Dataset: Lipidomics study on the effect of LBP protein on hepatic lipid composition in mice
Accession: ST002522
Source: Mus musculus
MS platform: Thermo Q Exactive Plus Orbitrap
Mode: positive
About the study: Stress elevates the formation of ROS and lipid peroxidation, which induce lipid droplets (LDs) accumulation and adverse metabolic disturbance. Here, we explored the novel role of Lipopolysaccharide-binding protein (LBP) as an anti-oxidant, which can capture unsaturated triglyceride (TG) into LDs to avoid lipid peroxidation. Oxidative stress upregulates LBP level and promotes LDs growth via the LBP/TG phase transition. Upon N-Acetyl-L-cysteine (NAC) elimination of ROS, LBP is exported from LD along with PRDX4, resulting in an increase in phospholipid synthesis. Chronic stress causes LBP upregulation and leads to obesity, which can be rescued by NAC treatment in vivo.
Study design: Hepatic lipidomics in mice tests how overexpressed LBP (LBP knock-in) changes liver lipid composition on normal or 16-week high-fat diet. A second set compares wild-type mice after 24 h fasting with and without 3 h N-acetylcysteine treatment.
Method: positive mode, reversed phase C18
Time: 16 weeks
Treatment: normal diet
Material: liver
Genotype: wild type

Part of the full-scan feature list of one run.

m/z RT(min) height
806.558 7.17 2.8e5
304.896 7.20 1.8e5
278.894 7.20 8.5e4
230.140 7.22 5.1e4
838.563 7.24 3.5e5
339.291 7.24 1.9e5
843.518 7.24 1.4e5
385.275 7.24 8.3e4
865.501 7.24 6.4e4
876.563 7.26 1.0e5
599.507 7.26 5.8e4
439.215 7.26 5.0e4
881.519 7.26 5.0e4
782.501 7.29 9.1e4
878.573 7.31 2.4e5
608.468 7.31 1.3e5
442.356 7.35 3.1e5
1372.801 7.35 1.3e5
830.559 7.35 9.2e4
1394.784 7.35 8.3e4
786.511 7.35 6.9e4
719.878 7.35 6.4e4
277.911 7.35 6.1e4
826.540 7.38 1.1e5
308.296 7.38 8.4e4
220.936 7.40 2.6e5
429.374 7.40 1.1e5
312.890 7.40 5.2e4
506.423 7.42 5.7e4
317.146 7.42 5.5e4
520.439 7.42 4.8e4
736.495 7.45 6.5e4
556.533 7.47 8.2e4
778.542 7.49 7.0e5
1153.726 7.51 1.3e5
469.331 7.51 1.1e5
1175.707 7.51 5.8e4
756.549 7.51 5.0e4
366.375 7.54 3.4e5
382.406 7.54 1.3e5
712.490 7.56 1.8e5
611.368 7.56 1.5e5
340.359 7.56 1.4e5
698.473 7.56 1.4e5
675.548 7.56 1.3e5
788.548 7.56 8.9e4
445.122 7.56 7.7e4
599.507 7.56 6.7e4
399.349 7.56 5.7e4
900.564 7.58 6.1e5
905.519 7.58 3.1e5
623.507 7.58 2.6e5
802.540 7.58 2.6e5
883.537 7.58 1.5e5
927.502 7.58 1.2e5
590.484 7.58 8.8e4
830.559 7.58 8.7e4
870.527 7.58 7.0e4
876.805 7.61 4.1e5
874.789 7.61 2.7e5
462.148 7.61 1.9e5
368.354 7.61 1.9e5
670.246 7.61 1.2e5
850.789 7.61 1.0e5
903.824 7.61 8.1e4
876.556 7.63 2.2e5
440.872 7.63 6.1e4
354.338 7.63 4.9e4
826.539 7.65 5.5e5
356.911 7.65 1.4e5
894.528 7.65 1.1e5
434.854 7.65 6.4e4
362.928 7.65 6.3e4
688.204 7.65 6.0e4
448.352 7.65 5.1e4
881.761 7.70 1.6e5
762.510 7.70 1.4e5
790.562 7.70 1.2e5
879.745 7.70 1.1e5
926.580 7.70 1.0e5
337.275 7.70 1.0e5
795.518 7.70 7.5e4
895.718 7.70 5.1e4
905.839 7.70 5.1e4
858.763 7.70 5.0e4
723.544 7.72 5.8e4
830.499 7.74 8.2e5
701.563 7.74 3.9e5
852.480 7.74 3.8e5
534.488 7.74 1.4e5
874.462 7.74 1.4e5
846.465 7.74 1.3e5
868.446 7.74 9.0e4
372.884 7.74 6.6e4
704.526 7.76 2.0e5
476.308 7.76 6.8e4
942.449 7.76 5.6e4
492.887 7.76 5.4e4
331.162 7.76 5.0e4
776.583 7.79 8.0e4
430.916 7.79 5.2e4
549.490 7.81 6.7e4
776.523 7.83 1.1e5
856.514 7.83 8.0e4
836.539 7.83 6.9e4
834.533 7.85 3.8e5
257.176 7.85 8.9e4
628.554 7.85 7.8e4
897.485 7.88 6.0e5
971.489 7.88 3.7e5
738.511 7.88 2.4e5
913.456 7.88 2.4e5
920.542 7.88 1.5e5
1001.468 7.88 1.4e5
768.556 7.88 1.4e5
219.138 7.88 1.0e5
263.202 7.88 7.1e4
221.118 7.88 6.9e4
961.459 7.88 6.6e4
213.186 7.88 6.5e4
361.223 7.88 6.3e4
302.306 7.88 5.1e4
905.597 7.90 4.4e5
965.472 7.90 3.1e5
854.562 7.90 2.2e5
868.529 7.90 2.2e5
447.349 7.90 1.7e5
1033.458 7.90 1.4e5
538.521 7.90 1.2e5
1039.478 7.90 1.1e5
209.118 7.90 1.1e5
207.640 7.90 1.1e5
230.140 7.90 9.6e4
452.397 7.90 9.5e4
759.226 7.90 9.0e4
472.438 7.90 8.3e4
427.380 7.90 7.8e4
324.218 7.90 7.8e4
546.490 7.90 6.8e4
614.184 7.90 6.1e4
370.296 7.90 5.8e4
584.476 7.90 5.7e4
460.272 7.90 5.5e4
214.254 7.90 5.2e4
299.187 7.90 4.8e4
812.525 7.92 3.1e5
492.407 7.92 1.5e5
530.407 7.92 6.4e4
202.108 7.92 6.3e4
201.113 7.92 6.1e4
761.224 7.92 5.4e4
277.181 7.92 5.3e4
371.281 7.92 4.8e4
784.491 7.95 4.5e5
331.286 7.95 6.2e4
870.528 7.97 1.9e5
818.513 7.97 1.8e5
991.487 7.97 1.5e5
774.569 7.97 1.3e5
613.186 7.97 1.3e5
474.345 7.97 4.9e4
804.557 7.99 9.3e5
929.516 7.99 8.4e5
923.501 7.99 4.0e5
930.609 7.99 3.1e5
997.505 7.99 1.8e5
939.471 7.99 1.1e5
253.181 7.99 9.5e4
1027.485 7.99 8.6e4
1059.477 7.99 8.5e4
742.542 7.99 8.4e4
255.196 7.99 7.1e4
573.903 7.99 6.5e4
519.411 7.99 6.0e4
344.281 7.99 5.2e4
300.218 7.99 4.9e4
265.144 7.99 4.8e4
752.524 8.02 5.2e5
344.244 8.02 7.9e4
277.911 8.02 6.8e4
204.124 8.02 6.0e4
1007.458 8.02 6.0e4
225.113 8.02 5.9e4
947.489 8.04 1.8e5
941.472 8.04 1.4e5
232.117 8.04 1.1e5
290.270 8.04 6.8e4
223.134 8.04 6.3e4
806.500 8.06 7.3e5
879.501 8.06 6.7e5
828.480 8.06 3.5e5
880.589 8.06 2.9e5
873.485 8.06 2.2e5
889.457 8.06 9.0e4
822.464 8.06 8.3e4
265.004 8.06 6.7e4
339.254 8.06 5.1e4
850.460 8.09 1.2e5
844.447 8.09 6.6e4
613.563 8.09 6.4e4
